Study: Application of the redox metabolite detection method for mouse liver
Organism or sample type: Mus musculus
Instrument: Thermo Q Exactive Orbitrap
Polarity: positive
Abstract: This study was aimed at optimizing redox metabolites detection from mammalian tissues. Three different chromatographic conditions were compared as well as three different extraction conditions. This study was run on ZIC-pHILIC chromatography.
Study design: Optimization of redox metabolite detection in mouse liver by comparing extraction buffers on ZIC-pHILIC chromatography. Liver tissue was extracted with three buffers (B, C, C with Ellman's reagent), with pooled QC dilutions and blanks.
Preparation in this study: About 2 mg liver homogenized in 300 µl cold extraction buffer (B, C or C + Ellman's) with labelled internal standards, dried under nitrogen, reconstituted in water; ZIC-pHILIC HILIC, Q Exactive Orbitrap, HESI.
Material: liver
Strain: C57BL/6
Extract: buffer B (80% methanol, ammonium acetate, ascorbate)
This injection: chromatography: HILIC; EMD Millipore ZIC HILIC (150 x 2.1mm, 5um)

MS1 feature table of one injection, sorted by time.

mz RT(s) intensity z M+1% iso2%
195.038 422 2.5e4 - - -
244.079 423 1.5e5 - - -
250.086 423 9.0e4 - - -
177.087 423 7.5e4 - - -
237.052 423 5.6e4 - - -
301.111 423 5.5e4 - - -
260.197 423 4.7e4 - - -
238.086 423 3.8e4 - - -
419.160 423 3.7e4 - - -
214.253 423 3.7e4 - - -
177.051 423 3.0e4 - - -
334.338 423 2.6e4 - - -
162.050 425 2.3e5 - - -
262.091 425 1.9e5 - - -
202.043 425 1.3e5 - - -
217.118 425 9.6e4 - - -
192.074 425 8.6e4 - - -
204.028 425 8.1e4 - - -
77.091 425 4.7e4 - - -
167.070 425 4.4e4 - - -
616.477 425 4.4e4 - - -
656.581 425 4.3e4 - - -
364.342 425 4.0e4 - - -
171.090 425 4.0e4 - - -
221.074 425 3.7e4 - - -
120.091 425 3.6e4 - - -
308.007 425 3.5e4 - - -
280.105 425 3.1e4 - - -
930.846 425 3.1e4 - - -
654.565 425 2.9e4 - - -
426.210 425 2.8e4 - - -
336.120 425 2.6e4 - - -
103.956 425 2.6e4 - - -
109.101 425 2.3e4 - - -
124.100 426 2.2e5 - - -
332.170 426 9.1e4 - - -
118.082 426 5.0e4 - - -
176.092 426 4.9e4 - - -
186.185 426 4.2e4 - - -
275.258 426 3.2e4 - - -
270.315 426 2.8e4 - - -
304.157 426 2.7e4 - - -
588.447 428 7.5e4 1 45 -
601.522 428 2.6e4 - - -
317.149 428 2.4e4 - - -
288.203 429 1.5e5 - - -
380.241 429 6.3e4 - - -
244.094 429 5.0e4 - - -
400.254 429 4.8e4 - - -
278.065 429 4.6e4 - - -
216.123 429 4.5e4 - - -
246.095 429 4.1e4 - - -
147.047 429 3.4e4 - - -
241.112 429 3.0e4 - - -
139.075 429 2.9e4 - - -
217.107 429 2.8e4 - - -
118.069 429 2.4e4 - - -
257.124 431 1.0e5 - - -
227.114 431 7.0e4 - - -
276.144 431 5.6e4 - - -
285.102 431 5.5e4 - - -
157.170 431 4.2e4 - - -
577.413 431 3.5e4 - - -
217.154 431 3.4e4 - - -
404.236 431 3.1e4 - - -
177.091 431 2.8e4 - - -
808.146 432 2.1e5 1 33 -
439.101 432 1.0e5 - - -
87.351 432 2.9e4 - - -
405.299 432 2.7e4 - - -
830.128 434 9.6e4 1 23 -
852.109 434 3.9e4 - - -
147.076 434 3.5e4 - - -
448.350 434 3.2e4 - - -
164.074 434 3.2e4 - - -
220.133 434 2.7e4 - - -
322.054 435 1.6e5 - - -
150.998 435 1.6e5 - - -
457.112 435 6.7e4 - - -
151.112 435 4.1e4 - - -
310.176 435 3.6e4 - - -
195.088 435 3.3e4 - - -
341.397 435 3.0e4 - - -
457.158 435 2.8e4 - - -
284.331 435 2.4e4 - - -
328.062 435 2.4e4 - - -
348.070 437 9.9e4 - - -
824.149 437 8.4e4 - - -
191.111 437 2.7e4 - - -
614.483 438 3.8e4 - - -
252.123 438 3.6e4 - - -
237.170 438 3.4e4 - - -
242.284 438 2.8e4 - - -
197.154 438 2.5e4 - - -
170.165 440 4.9e4 - - -
200.165 440 4.6e4 - - -
170.118 440 3.2e4 - - -
452.394 440 2.8e4 - - -
305.303 440 2.5e4 - - -
119.085 441 1.1e5 - - -
